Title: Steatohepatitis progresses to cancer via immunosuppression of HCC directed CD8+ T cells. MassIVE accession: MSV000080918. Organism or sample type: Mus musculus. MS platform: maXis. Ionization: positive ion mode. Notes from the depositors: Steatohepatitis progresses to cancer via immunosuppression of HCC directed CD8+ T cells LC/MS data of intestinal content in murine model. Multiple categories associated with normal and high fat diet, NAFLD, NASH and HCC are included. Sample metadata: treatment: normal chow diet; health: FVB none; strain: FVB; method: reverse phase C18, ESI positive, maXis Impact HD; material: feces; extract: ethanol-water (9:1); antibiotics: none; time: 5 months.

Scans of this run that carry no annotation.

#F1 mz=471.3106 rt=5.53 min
95.0851 (318), 97.1009 (388), 119.0862 (462), 121.0997 (273), 124.0732 (303), 133.1048 (482), 135.1195 (263), 145.0763 (283), 145.1042 (239), 147.1190 (393), 163.1058 (259), 163.1497 (353), 171.1173 (422), 173.0989 (253), 173.1341 (338), 187.1460 (328), 189.1255 (313), 189.1658 (253), 191.1463 (552), 191.1784 (253), 203.1780 (348), 217.1631 (288), 245.1550 (373), 267.1736 (358), 373.2724 (348), 393.3130 (278), 407.2925 (428), 421.3177 (249), 425.3062 (760), 435.2757 (283), 437.3260 (244), 439.3157 (373), 453.2995 (547), 457.3306 (447), 469.3060 (532), 471.3045 (999)

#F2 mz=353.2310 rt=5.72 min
84.0792 (65), 97.1012 (60), 145.1052 (121), 147.1196 (123), 149.1312 (88), 160.1215 (63), 162.0622 (68), 173.1390 (101), 174.0217 (73), 179.0340 (68), 181.0751 (65), 182.0367 (60), 215.1802 (70), 229.1046 (63), 239.1423 (81), 241.0713 (68), 241.1792 (81), 244.1438 (68), 259.1428 (73), 261.1078 (73), 269.1643 (65), 280.1471 (98), 280.2523 (65), 289.1602 (70), 289.2195 (86), 299.1698 (113), 308.1960 (86), 319.1371 (78), 319.6753 (70), 321.1797 (75), 321.8524 (65), 323.8054 (78), 349.2068 (88), 351.1563 (88), 351.2125 (498), 353.2320 (999)

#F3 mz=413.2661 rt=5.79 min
93.0718 (43), 96.0444 (44), 119.0901 (52), 132.0886 (46), 156.8400 (66), 160.0431 (65), 163.0614 (43), 166.0741 (49), 171.1163 (55), 187.1396 (80), 189.1571 (43), 201.1637 (69), 210.0883 (60), 211.1507 (46), 213.1223 (66), 229.0845 (49), 242.1573 (43), 253.1976 (93), 269.2224 (43), 295.1416 (47), 297.0115 (43), 333.0897 (43), 339.2645 (47), 340.1682 (50), 354.2912 (62), 357.2764 (193), 358.2772 (60), 360.7413 (50), 395.2221 (69), 395.2839 (56), 398.2904 (44), 404.2592 (50), 407.4799 (43), 411.2386 (66), 411.2845 (116), 413.2647 (999)

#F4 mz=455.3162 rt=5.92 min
95.0855 (260), 101.0607 (153), 109.0997 (108), 119.0850 (208), 133.1006 (128), 135.1186 (130), 140.0607 (105), 145.1026 (128), 147.1148 (253), 149.1336 (215), 150.1413 (118), 161.1339 (275), 163.1501 (283), 165.1519 (110), 165.1673 (118), 173.1355 (243), 175.1456 (195), 177.1599 (198), 187.1419 (130), 191.1778 (110), 201.1679 (158), 203.1459 (105), 219.1386 (168), 225.1672 (108), 231.2156 (233), 233.1576 (153), 357.2784 (113), 385.2354 (163), 391.3134 (113), 413.2705 (225), 415.2643 (118), 421.3130 (248), 422.3552 (115), 439.3329 (140), 453.3037 (170), 455.3136 (999)

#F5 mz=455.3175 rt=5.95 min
95.0840 (179), 123.0816 (251), 133.1011 (195), 136.1217 (227), 137.0576 (187), 145.1007 (378), 147.1157 (326), 149.0956 (334), 159.1161 (247), 165.1584 (167), 169.1020 (183), 173.1301 (287), 176.1460 (163), 178.1693 (215), 189.1640 (199), 203.1479 (179), 219.1705 (243), 221.1492 (163), 231.2135 (219), 233.1529 (171), 245.1931 (314), 285.2327 (167), 302.0840 (159), 312.2401 (187), 356.8057 (183), 357.2842 (211), 387.2948 (215), 413.2507 (267), 421.2816 (183), 421.3407 (163), 437.2646 (235), 437.3057 (179), 448.2539 (191), 453.2960 (215), 453.3573 (163), 455.3131 (999)

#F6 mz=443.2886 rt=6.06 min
85.0278 (56), 93.0698 (43), 121.1030 (41), 123.1178 (44), 130.1093 (37), 132.1007 (50), 133.0978 (38), 159.1166 (57), 173.1326 (80), 177.1636 (40), 204.1544 (32), 213.1235 (45), 217.1280 (32), 217.1607 (42), 231.1751 (41), 242.0928 (32), 243.1301 (43), 265.1671 (39), 271.1830 (36), 299.2057 (40), 309.2046 (38), 311.1218 (50), 315.2328 (39), 356.2692 (49), 359.2111 (45), 390.2106 (45), 395.2205 (34), 407.3304 (50), 416.2410 (54), 425.3376 (76), 427.3191 (34), 427.3591 (40), 432.7577 (32), 441.3087 (97), 441.3417 (94), 443.2855 (999)

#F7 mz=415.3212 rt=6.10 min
83.0887 (111), 111.0458 (82), 114.0390 (87), 114.0578 (154), 119.0873 (281), 123.1186 (90), 133.1070 (185), 159.1249 (132), 160.0445 (164), 161.1360 (151), 163.1095 (111), 191.1077 (93), 194.0933 (82), 201.1622 (101), 249.2036 (93), 253.1903 (111), 257.2367 (85), 273.1819 (122), 295.2308 (95), 297.1826 (90), 301.2171 (109), 303.2309 (85), 313.2228 (87), 334.1065 (93), 335.7237 (98), 357.2830 (204), 371.2334 (127), 372.2244 (125), 381.3208 (170), 382.3152 (101), 390.7326 (98), 397.3054 (461), 398.3138 (159), 413.2630 (199), 413.3178 (185), 415.3182 (999)

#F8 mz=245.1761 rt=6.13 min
93.0627 (140), 95.0785 (119), 135.1173 (259), 153.1317 (362), 154.1318 (119), 155.1453 (99), 163.1096 (78), 181.1194 (111), 191.1802 (53), 201.1498 (45), 217.1421 (152), 241.1892 (90), 245.1754 (999)

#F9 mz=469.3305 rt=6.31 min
81.0686 (111), 119.0857 (230), 121.1004 (239), 145.0997 (350), 147.1189 (137), 149.1358 (131), 159.1212 (151), 173.1305 (330), 175.1491 (404), 177.1640 (444), 187.1480 (387), 189.1671 (421), 191.1816 (111), 193.1616 (102), 203.1791 (609), 205.1639 (102), 211.1586 (120), 219.1390 (185), 231.1409 (111), 233.1583 (196), 253.1882 (148), 265.1472 (162), 279.1578 (168), 291.1585 (151), 341.1935 (102), 425.3011 (250), 435.2080 (117), 445.2245 (108), 450.3258 (117), 453.2916 (176), 455.3127 (401), 455.3628 (120), 466.3536 (145), 467.3118 (199), 467.3751 (148), 469.3299 (999)

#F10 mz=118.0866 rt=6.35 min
96.5305 (137), 118.0861 (999)

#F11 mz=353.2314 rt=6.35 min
85.0269 (146), 93.0708 (146), 95.0856 (224), 107.0874 (173), 120.0713 (119), 126.9436 (160), 133.1021 (164), 135.1115 (114), 145.1015 (329), 146.0819 (132), 149.1327 (141), 155.1567 (123), 156.1041 (114), 160.0381 (110), 171.1171 (105), 174.0931 (110), 179.0362 (146), 189.0954 (110), 198.1448 (173), 199.1485 (150), 223.1513 (128), 225.1534 (141), 245.1528 (196), 250.1873 (105), 255.1676 (110), 259.2117 (114), 298.0789 (114), 308.6655 (137), 309.2567 (210), 311.1612 (132), 321.1237 (155), 336.1472 (132), 337.2577 (214), 350.7527 (132), 351.2576 (347), 353.2299 (999)

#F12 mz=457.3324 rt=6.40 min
109.1042 (313), 119.0847 (373), 133.1025 (256), 145.1048 (284), 147.1206 (210), 149.1318 (213), 159.1186 (345), 161.1331 (270), 163.1539 (327), 170.1095 (263), 173.1348 (345), 175.1483 (547), 177.1663 (409), 187.1449 (288), 189.1675 (231), 191.1766 (402), 193.1586 (427), 201.1638 (260), 203.1815 (281), 207.1755 (238), 219.1752 (188), 227.1805 (188), 233.1501 (224), 247.1717 (348), 271.1506 (181), 291.1971 (295), 413.2727 (235), 414.2665 (537), 421.3096 (299), 421.3459 (192), 437.3070 (195), 439.3211 (512), 441.3062 (220), 441.3452 (320), 455.3054 (533), 457.3257 (999)

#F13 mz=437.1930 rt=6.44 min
118.0645 (40), 121.1011 (38), 123.0608 (53), 137.0702 (60), 137.0943 (61), 147.0471 (39), 150.0986 (47), 161.0989 (62), 161.1277 (39), 164.1120 (51), 169.1200 (42), 176.0729 (43), 178.0613 (36), 187.1460 (55), 206.1517 (42), 224.1661 (38), 257.1134 (38), 258.0724 (43), 261.1883 (36), 279.1590 (39), 281.0665 (38), 311.1526 (39), 332.1795 (36), 341.2403 (39), 343.1085 (52), 351.3113 (39), 377.3207 (68), 391.1673 (48), 402.9293 (39), 407.1906 (47), 426.7177 (44), 428.8632 (47), 435.0929 (70), 435.2499 (44), 435.3367 (61), 437.1926 (999)

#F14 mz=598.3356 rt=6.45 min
86.1007 (47), 121.1009 (41), 126.0228 (40), 159.1206 (31), 162.0547 (286), 163.0581 (42), 183.1186 (35), 190.0489 (62), 208.0610 (999), 209.0679 (93), 213.1613 (40), 337.2492 (72), 355.2646 (215), 356.2715 (53), 371.2155 (35), 462.2718 (132), 463.2796 (46), 480.2741 (96), 481.2806 (31), 498.2809 (110), 512.3115 (33), 563.3162 (35), 573.2874 (35), 575.3143 (48), 578.2677 (39), 595.2880 (40), 595.3389 (35), 596.4442 (34), 598.3296 (72)

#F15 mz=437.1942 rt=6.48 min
97.0290 (42), 111.1139 (79), 113.0576 (49), 144.0970 (53), 149.0949 (85), 154.1005 (55), 155.0927 (58), 160.0407 (52), 161.1211 (47), 185.1203 (44), 185.1394 (49), 189.1607 (58), 190.1664 (47), 191.1152 (52), 198.0956 (56), 201.0227 (79), 211.7638 (52), 219.1851 (46), 278.0522 (46), 297.2500 (44), 319.9428 (44), 362.3957 (52), 367.2324 (55), 381.1746 (65), 398.3066 (53), 408.7310 (46), 416.2841 (49), 418.7722 (49), 423.2798 (56), 425.2206 (53), 428.8703 (44), 429.2537 (49), 432.1895 (44), 435.2302 (49), 435.2754 (56), 437.1914 (999)

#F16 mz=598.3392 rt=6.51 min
83.0874 (81), 124.1199 (73), 134.0603 (220), 147.0447 (73), 147.1179 (129), 161.0625 (73), 161.0945 (73), 162.0538 (849), 190.0513 (230), 208.0306 (81), 208.0594 (999), 209.0641 (143), 210.0653 (79), 255.1863 (95), 286.2712 (96), 337.2525 (170), 355.2119 (77), 355.2618 (812), 356.2717 (301), 372.2249 (106), 373.2690 (75), 462.2587 (245), 480.2756 (145), 529.3073 (81), 547.3015 (75), 562.3124 (77), 573.2740 (85), 573.6453 (75), 575.3247 (150), 580.3279 (122), 581.3252 (81), 591.3130 (75), 595.4254 (89), 596.3757 (145), 596.4998 (116), 598.3402 (108)

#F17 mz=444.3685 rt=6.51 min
84.0456 (82), 85.0288 (102), 95.0866 (90), 96.9135 (71), 97.1001 (71), 107.0802 (88), 135.1178 (71), 147.1161 (80), 149.0919 (80), 151.0744 (77), 177.1221 (122), 181.1085 (90), 199.1490 (133), 213.1641 (155), 213.9555 (100), 217.1265 (73), 223.1713 (130), 245.1882 (73), 259.0697 (94), 273.1122 (112), 287.2000 (77), 331.0674 (82), 357.3109 (73), 379.2939 (90), 383.3082 (73), 403.7446 (90), 411.3256 (90), 425.2986 (161), 425.3454 (163), 426.3160 (75), 426.3429 (159), 427.3167 (77), 441.3428 (77), 442.3024 (104), 442.3378 (141), 444.3667 (999)

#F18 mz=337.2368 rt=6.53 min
81.0706 (68), 108.0488 (81), 111.0825 (46), 124.0994 (53), 141.9947 (46), 149.0734 (51), 152.1260 (51), 159.0293 (51), 161.0524 (81), 163.1066 (49), 165.0364 (42), 183.0887 (42), 208.1543 (54), 226.1274 (53), 234.1641 (46), 245.1147 (54), 250.1468 (51), 256.0511 (42), 256.1501 (56), 271.2069 (42), 274.1584 (68), 275.1714 (42), 279.0754 (53), 282.1442 (46), 283.2484 (53), 289.2430 (47), 296.1512 (42), 310.1428 (63), 315.1850 (53), 319.1466 (49), 320.9525 (46), 324.6791 (46), 326.7171 (61), 335.1469 (66), 335.2217 (365), 337.2343 (999)

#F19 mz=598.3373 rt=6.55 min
124.0939 (87), 145.0999 (68), 146.0565 (84), 156.0763 (72), 158.1086 (63), 160.0527 (67), 162.0564 (343), 171.1227 (60), 175.1518 (84), 184.0692 (65), 185.1313 (96), 190.0488 (169), 195.0970 (60), 208.0599 (999), 266.1549 (73), 266.2052 (65), 281.1789 (60), 354.2179 (75), 355.2694 (246), 356.2687 (135), 373.2517 (61), 374.2804 (60), 462.2628 (382), 472.2643 (70), 480.2775 (121), 481.2916 (99), 498.2887 (131), 541.8721 (82), 546.0553 (68), 562.3221 (75), 580.3152 (60), 595.3150 (67), 595.4902 (73), 595.8229 (60), 595.8871 (84), 596.3842 (63)

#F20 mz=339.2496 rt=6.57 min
84.0476 (83), 109.1030 (109), 109.9149 (135), 114.0585 (102), 119.0877 (93), 129.0661 (90), 149.0609 (83), 165.0963 (86), 175.0664 (80), 175.1511 (93), 181.0645 (80), 198.1690 (109), 201.1618 (80), 225.2672 (118), 226.0609 (70), 228.1225 (83), 237.0649 (70), 242.2054 (77), 245.0519 (96), 246.1071 (93), 249.0449 (109), 256.0948 (70), 256.1170 (74), 285.1123 (135), 285.6860 (179), 286.1203 (102), 293.1391 (80), 303.1611 (83), 307.6740 (109), 313.1687 (83), 316.1785 (74), 320.1617 (74), 321.2962 (80), 323.2899 (77), 337.2379 (999), 339.2512 (906)

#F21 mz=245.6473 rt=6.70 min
95.0874 (134), 135.1115 (125), 136.0484 (125), 142.0490 (143), 143.0561 (129), 155.0336 (120), 156.0656 (223), 159.0374 (116), 161.0779 (201), 167.0666 (152), 169.0580 (120), 169.0791 (120), 173.0892 (170), 178.0957 (183), 179.0367 (120), 180.0814 (120), 184.0915 (152), 187.0931 (165), 193.0430 (134), 193.1015 (232), 199.1192 (152), 204.1060 (125), 211.0101 (129), 213.1275 (165), 215.0584 (125), 216.1229 (120), 223.0659 (116), 225.1342 (999), 227.1381 (165), 234.1359 (522), 236.8626 (152), 237.1446 (147), 243.1442 (375)

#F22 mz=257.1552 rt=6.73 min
93.0706 (76), 107.0874 (107), 147.1165 (109), 157.0172 (74), 164.0789 (182), 169.0723 (64), 169.0898 (69), 175.0255 (81), 184.0953 (151), 186.0942 (59), 197.0993 (59), 198.1111 (61), 201.1654 (80), 207.0549 (59), 216.1265 (263), 219.9803 (61), 221.1334 (59), 225.0668 (69), 225.1322 (999), 231.0924 (67), 233.1310 (99), 234.1407 (921), 242.1407 (67), 243.1100 (59), 243.1423 (189), 244.1434 (114), 245.1402 (88), 246.1519 (386), 249.9572 (61), 255.1551 (137)

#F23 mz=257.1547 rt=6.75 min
109.1039 (59), 120.0896 (59), 121.0997 (59), 130.0470 (67), 143.0559 (57), 145.1055 (57), 147.1207 (59), 149.1365 (105), 157.0711 (57), 159.0943 (107), 161.0813 (61), 169.0494 (65), 175.1127 (61), 177.0849 (86), 178.0920 (141), 179.0932 (65), 184.0815 (65), 187.1037 (57), 197.1050 (89), 207.0498 (67), 207.1163 (80), 213.1138 (76), 216.1259 (190), 225.0765 (63), 225.1342 (636), 234.1387 (999), 236.1308 (61), 237.1463 (112), 241.8214 (65), 243.1461 (61), 245.8433 (78), 246.1460 (124), 249.1240 (63), 255.1028 (86), 255.1554 (65)

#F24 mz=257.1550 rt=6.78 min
81.0673 (166), 83.0844 (270), 93.0717 (182), 119.0181 (88), 133.0448 (104), 147.1144 (210), 148.0682 (132), 149.1393 (135), 157.0760 (94), 161.0774 (145), 163.0760 (107), 170.0787 (226), 171.0835 (148), 172.0910 (97), 178.0933 (220), 179.0764 (101), 184.0919 (182), 195.0517 (119), 207.0157 (88), 207.0616 (88), 207.1007 (107), 207.1205 (113), 216.1298 (107), 225.0862 (198), 225.1324 (842), 226.1376 (97), 234.1396 (999), 236.7319 (85), 243.1450 (192), 246.1467 (399), 249.1144 (94), 252.1536 (91), 255.1530 (97)

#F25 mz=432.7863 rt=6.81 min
83.0510 (90), 126.0972 (99), 135.1152 (297), 149.1348 (166), 158.0952 (169), 160.0422 (114), 174.1374 (157), 175.1433 (149), 231.2141 (99), 271.2047 (134), 273.2330 (105), 275.2060 (93), 294.2843 (111), 357.2804 (999), 358.2772 (175), 366.3052 (146), 378.3056 (160), 388.1985 (108), 391.6770 (102), 395.2207 (114), 396.3079 (102), 403.2666 (181), 403.7664 (204), 405.1736 (99), 412.2740 (553), 412.3825 (128), 412.7227 (108), 413.2405 (475), 414.2949 (102), 414.3282 (160), 421.2836 (352), 421.7783 (285), 430.2329 (102), 430.3055 (163), 430.3427 (303), 431.2466 (582)

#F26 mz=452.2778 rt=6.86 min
104.1066 (166), 109.1018 (408), 121.1003 (173), 125.0096 (149), 157.1011 (377), 159.1152 (159), 184.0739 (384), 185.1304 (142), 189.1672 (173), 201.1645 (194), 203.1805 (249), 243.1357 (138), 257.1547 (149), 271.2006 (149), 280.2645 (235), 289.2096 (218), 290.2205 (190), 311.1617 (142), 311.2609 (999), 312.2748 (273), 357.2776 (360), 391.2256 (128), 412.7914 (183), 415.2867 (297), 419.2912 (207), 421.2839 (211), 431.2479 (180), 432.3161 (145), 434.2679 (387), 434.3054 (176), 437.3131 (242), 444.2945 (128), 449.3195 (487), 450.2926 (138), 450.3357 (263), 452.2758 (716)

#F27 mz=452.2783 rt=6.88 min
104.1080 (270), 115.0595 (99), 119.0837 (166), 134.0607 (89), 137.1008 (112), 145.1018 (255), 147.1170 (136), 161.1342 (183), 175.1497 (265), 177.1655 (92), 184.0754 (459), 187.1486 (109), 189.1635 (250), 200.1027 (112), 203.1464 (99), 216.0636 (149), 218.1555 (112), 219.1360 (144), 240.1020 (129), 249.1434 (124), 253.1977 (104), 272.2003 (107), 289.1797 (139), 289.2209 (235), 311.2582 (999), 312.2654 (97), 357.2756 (94), 391.2175 (149), 409.2277 (92), 409.2784 (92), 415.2827 (183), 434.2662 (481), 437.3061 (107), 450.3221 (354), 450.3725 (104), 452.2758 (853)

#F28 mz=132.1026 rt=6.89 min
86.0959 (999), 113.9622 (107), 132.1027 (784)

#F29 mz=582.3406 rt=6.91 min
121.0842 (32), 128.0473 (44), 146.0592 (501), 151.0820 (33), 159.1148 (30), 173.9371 (31), 174.0537 (249), 192.0666 (999), 193.0695 (97), 201.1071 (32), 205.1908 (32), 239.1767 (35), 282.2872 (43), 355.2631 (410), 356.2625 (59), 373.2698 (30), 483.2187 (38), 533.3461 (33), 564.3278 (66), 580.3533 (49), 582.3358 (36)

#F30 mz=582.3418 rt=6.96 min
146.0601 (439), 174.0568 (278), 175.0610 (55), 192.0664 (999), 193.0706 (63), 245.1548 (37), 355.2663 (404), 356.2642 (63), 373.2688 (31), 547.3209 (44)

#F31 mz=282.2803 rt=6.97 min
97.0342 (28), 109.1003 (30), 147.1205 (31), 151.1127 (23), 152.1512 (33), 154.9415 (47), 170.1277 (28), 172.0899 (23), 190.9664 (112), 192.9713 (50), 193.0804 (27), 195.1388 (29), 202.1225 (28), 220.0310 (38), 222.1909 (27), 223.9971 (28), 228.9820 (25), 230.9883 (30), 233.2307 (36), 241.1305 (33), 246.9882 (57), 247.1360 (31), 249.1211 (37), 250.0329 (24), 252.2803 (24), 258.1419 (27), 264.0616 (28), 266.2557 (30), 267.2687 (29), 282.2786 (999)

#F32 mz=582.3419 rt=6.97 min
145.1039 (36), 146.0614 (428), 147.0645 (50), 159.1192 (38), 174.0567 (274), 175.0584 (35), 192.0660 (999), 193.0733 (55), 245.1568 (57), 355.2627 (343), 356.2703 (43), 561.3019 (49), 564.3342 (58), 579.3302 (37), 582.3442 (42)

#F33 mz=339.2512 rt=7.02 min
95.0799 (53), 98.9839 (68), 109.0640 (89), 111.0818 (58), 127.0598 (61), 154.1609 (56), 161.1299 (63), 169.1214 (56), 172.0756 (79), 172.1161 (71), 193.0313 (66), 202.1269 (61), 221.0935 (58), 221.1452 (71), 235.1211 (63), 239.1693 (66), 261.1619 (74), 265.1440 (61), 273.1843 (63), 277.1402 (63), 277.2200 (71), 294.1919 (63), 295.2284 (193), 298.1369 (58), 299.1108 (81), 303.6719 (91), 310.6944 (61), 317.6761 (58), 319.2331 (147), 322.2734 (63), 326.6841 (89), 334.8971 (96), 337.2382 (423), 337.3281 (79), 337.6962 (56), 339.2504 (999)

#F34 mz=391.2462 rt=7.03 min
81.0671 (36), 86.0638 (36), 90.0530 (28), 113.1287 (37), 121.0395 (38), 139.0535 (75), 141.0032 (30), 149.0268 (38), 152.0544 (33), 160.9901 (32), 163.1100 (30), 178.1017 (30), 179.0665 (34), 192.0727 (31), 198.0616 (28), 208.1043 (33), 216.9447 (34), 234.1661 (28), 261.0822 (28), 277.2094 (38), 285.2122 (28), 286.9346 (34), 301.2256 (36), 307.2625 (30), 307.9381 (37), 310.3004 (28), 330.1586 (39), 336.2964 (44), 341.1937 (27), 354.2071 (30), 357.0284 (52), 365.0806 (33), 373.2751 (34), 375.1750 (32), 376.2051 (31), 391.2444 (999)

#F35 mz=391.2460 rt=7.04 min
88.0742 (17), 109.0922 (21), 113.0660 (22), 123.1204 (20), 137.0450 (56), 142.0586 (17), 143.1433 (23), 149.0210 (32), 160.0448 (33), 163.1084 (23), 169.0529 (19), 173.0619 (19), 178.9970 (19), 201.1553 (17), 208.1309 (19), 233.1179 (27), 247.9528 (29), 249.1191 (19), 250.1831 (18), 262.2191 (33), 270.1317 (19), 276.7057 (17), 317.3829 (19), 338.6780 (16), 351.6845 (18), 352.7060 (21), 355.2507 (19), 360.1437 (23), 368.1553 (21), 371.2114 (30), 372.3028 (38), 378.7090 (29), 384.1978 (18), 384.7450 (23), 389.2646 (36), 391.2459 (999)

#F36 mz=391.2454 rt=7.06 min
96.0461 (86), 103.1225 (36), 107.0592 (43), 112.0766 (39), 123.1163 (45), 132.0677 (83), 136.0796 (76), 137.0488 (73), 149.9452 (62), 150.0535 (52), 156.0850 (46), 163.1112 (74), 167.0906 (43), 168.0256 (39), 173.1301 (39), 179.0308 (46), 196.0779 (43), 197.1137 (46), 215.1109 (55), 219.1096 (55), 246.9968 (39), 253.0920 (45), 271.1772 (47), 273.1519 (50), 317.6628 (49), 340.1294 (40), 346.2825 (39), 349.7253 (39), 369.1682 (65), 371.0048 (45), 372.2892 (37), 373.2687 (45), 389.2395 (49), 389.2805 (42), 389.3250 (55), 391.2487 (999)

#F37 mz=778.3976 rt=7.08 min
86.0606 (64), 109.0311 (45), 122.0583 (35), 127.0406 (40), 134.0605 (73), 152.0708 (36), 170.0907 (36), 171.0061 (57), 207.0044 (61), 225.0193 (49), 239.2408 (29), 243.0255 (242), 268.0572 (117), 282.2761 (78), 286.0694 (963), 287.0739 (120), 315.1972 (54), 328.0816 (175), 338.0744 (64), 376.0866 (33), 379.0833 (32), 408.3087 (45), 437.2060 (53), 481.3295 (33), 565.2950 (35), 632.3066 (39), 686.3560 (481), 687.3544 (230), 688.3555 (62), 702.7731 (29), 775.9062 (34), 778.3982 (999)

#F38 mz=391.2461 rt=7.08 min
81.0684 (37), 99.0637 (35), 101.0591 (41), 114.0636 (39), 123.1125 (35), 131.1149 (39), 132.0641 (93), 134.1039 (33), 139.0524 (41), 142.0263 (38), 149.0222 (41), 153.0419 (33), 157.0487 (31), 163.0461 (33), 171.1239 (33), 173.1420 (44), 177.1696 (56), 182.1013 (42), 207.0713 (42), 212.0814 (34), 247.1564 (38), 254.9257 (42), 265.0041 (35), 275.2043 (33), 276.1960 (35), 318.7430 (42), 333.1474 (67), 345.2210 (38), 357.7477 (37), 362.7487 (41), 371.3520 (42), 374.2328 (41), 375.2546 (33), 389.2412 (95), 389.3161 (95), 391.2442 (999)

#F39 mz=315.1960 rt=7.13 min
97.0608 (85), 111.1216 (149), 117.0705 (103), 121.1031 (70), 122.1068 (88), 145.0660 (179), 147.0847 (73), 147.1195 (170), 149.1355 (85), 159.1135 (188), 159.9686 (82), 171.0832 (79), 172.0868 (126), 173.1017 (85), 187.1139 (653), 194.1089 (76), 200.1183 (79), 202.0217 (76), 213.1294 (91), 227.1812 (161), 230.1071 (70), 231.1139 (79), 232.0002 (103), 251.1899 (88), 264.1577 (85), 269.1862 (126), 274.1488 (126), 297.1777 (85), 297.2567 (185), 299.2568 (70), 302.1422 (138), 308.1184 (94), 313.1271 (94), 313.1748 (152), 313.2848 (144), 315.1915 (999)

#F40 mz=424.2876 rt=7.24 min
80.0518 (290), 120.8614 (238), 123.0432 (425), 124.0420 (961), 131.0582 (284), 133.0844 (258), 135.1201 (238), 139.0489 (271), 142.0528 (238), 168.1147 (193), 175.1327 (187), 177.1666 (322), 207.1739 (206), 215.1436 (238), 231.1757 (445), 239.1042 (193), 251.1034 (258), 252.1913 (258), 252.2669 (999), 253.2640 (193), 254.8878 (193), 265.2274 (200), 270.2834 (200), 290.7242 (206), 296.0836 (193), 317.2453 (264), 350.2491 (309), 381.2334 (458), 382.6643 (297), 405.2998 (238), 405.3521 (219), 406.2686 (238), 409.3464 (193), 422.2516 (245), 422.2836 (309), 422.3274 (496)
